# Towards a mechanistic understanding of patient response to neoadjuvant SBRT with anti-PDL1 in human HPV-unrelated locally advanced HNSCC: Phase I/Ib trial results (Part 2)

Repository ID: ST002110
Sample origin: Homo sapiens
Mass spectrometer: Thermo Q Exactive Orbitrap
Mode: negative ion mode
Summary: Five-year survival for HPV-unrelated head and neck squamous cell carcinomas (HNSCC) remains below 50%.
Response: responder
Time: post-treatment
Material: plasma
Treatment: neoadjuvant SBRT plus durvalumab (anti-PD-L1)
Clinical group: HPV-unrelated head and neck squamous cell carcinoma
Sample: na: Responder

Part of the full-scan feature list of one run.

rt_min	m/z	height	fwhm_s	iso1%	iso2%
3.81	76.968	1.6e5	19	-	-
3.81	285.989	1.5e5	5	-	-
3.81	347.003	1.3e5	10	-	-
3.81	178.944	9.6e4	7	-	-
3.81	156.996	6.7e4	4	-	-
3.81	201.149	5.6e4	4	-	-
3.81	196.885	4.9e4	4	-	-
3.81	130.086	4.0e4	5	-	-
3.81	227.201	3.7e4	14	-	-
3.81	164.888	3.5e4	4	-	-
3.81	98.954	3.1e4	4	-	-
3.81	243.196	3.0e4	4	-	-
3.81	217.144	2.9e4	6	-	-
3.81	156.000	2.9e4	21	-	-
3.81	227.165	2.8e4	2	-	-
3.81	123.968	2.7e4	2	-	-
3.81	245.175	2.7e4	4	-	-
3.81	351.997	2.3e4	5	-	-
3.81	313.238	2.2e4	3	-	-
3.81	162.887	2.1e4	2	-	-
3.81	112.936	2.0e4	3	-	-
3.81	161.889	1.7e4	8	-	-
3.81	173.995	1.3e4	5	-	-
3.81	217.046	1.3e4	2	-	-
3.82	236.916	1.0e5	4	-	-
3.82	348.997	4.1e4	7	-	-
3.82	171.019	3.2e4	21	-	-
3.82	158.126	2.7e4	4	-	-
3.82	201.904	2.5e4	16	-	-
3.82	287.222	2.3e4	5	-	-
3.82	118.941	2.2e4	5	-	-
3.82	213.185	1.5e4	20	-	-
3.82	206.905	1.4e4	21	-	-
3.82	183.102	1.3e4	3	-	-
3.82	376.226	3.8e4	4	-	-
3.82	240.077	3.2e4	10	-	-
3.82	202.902	2.6e4	12	-	-
3.82	818.554	2.5e4	4	-	-
3.82	177.948	1.7e4	3	-	-
3.82	97.974	1.7e4	2	-	-
3.82	203.904	1.6e4	19	-	-
3.82	241.180	1.6e4	2	-	-
3.83	158.892	1.6e5	2	-	-
3.83	238.911	9.0e4	5	-	-
3.83	580.326	8.0e4	5	31	-
3.83	95.979	7.7e4	27	-	-
3.83	256.236	5.1e4	12	-	-
3.83	204.903	3.6e4	19	-	-
3.83	229.180	3.0e4	4	-	-
3.83	307.958	2.1e4	9	-	-
3.83	763.560	2.0e4	5	-	-
3.83	316.890	1.8e4	12	-	-
3.83	239.911	1.8e4	4	-	-
3.83	273.207	1.6e4	4	-	-
3.83	257.212	1.5e4	2	-	-
3.84	299.099	1.0e5	13	-	-
3.84	171.138	9.4e4	9	-	-
3.84	584.357	8.2e4	5	34	-
3.84	278.870	4.8e4	4	-	-
3.84	231.160	4.2e4	6	-	-
3.84	277.874	4.1e4	5	-	-
3.84	271.228	3.9e4	5	-	-
3.84	240.908	3.2e4	6	-	-
3.84	158.992	2.8e4	5	-	-
3.84	269.212	2.3e4	8	-	-
3.84	241.217	2.1e4	11	-	-
3.84	354.852	2.0e4	8	-	-
3.84	259.191	2.0e4	5	-	-
3.84	270.812	1.9e4	9	-	-
3.84	221.066	1.8e4	13	-	-
3.84	99.970	1.6e4	5	-	-
3.84	173.496	1.4e4	6	-	-
3.84	842.554	1.4e4	3	-	-
3.84	137.995	1.1e4	6	-	-
3.84	199.896	7.1e4	4	24	-
3.84	820.567	1.4e4	3	-	-
3.85	215.009	1.1e5	19	-	-
3.85	299.958	2.0e4	8	-	-
3.85	819.556	1.2e4	2	-	-
3.86	378.241	1.4e5	6	-	-
3.86	239.871	4.0e4	20	-	-
3.86	604.362	3.6e4	5	38	-
3.86	147.029	3.5e4	10	-	-
3.86	606.341	2.4e4	4	-	-
3.86	590.346	2.1e4	6	-	-
3.86	156.004	1.3e4	10	-	-
3.86	130.050	9.4e3	2	-	-
3.87	238.870	7.7e4	21	-	-
3.87	164.010	5.2e4	9	-	-
3.87	133.013	4.2e4	13	-	-
3.87	201.892	1.6e4	5	-	-
3.87	135.970	1.0e4	3	-	-
3.88	299.044	3.2e4	9	-	-
3.88	379.244	2.8e4	5	-	-
3.88	306.960	1.7e4	11	-	-
3.88	345.002	1.5e4	7	-	-
3.88	222.124	1.2e4	11	-	-
3.88	155.107	1.2e4	7	-	-
3.89	114.935	1.5e5	9	-	-
3.89	111.007	8.9e4	13	-	-
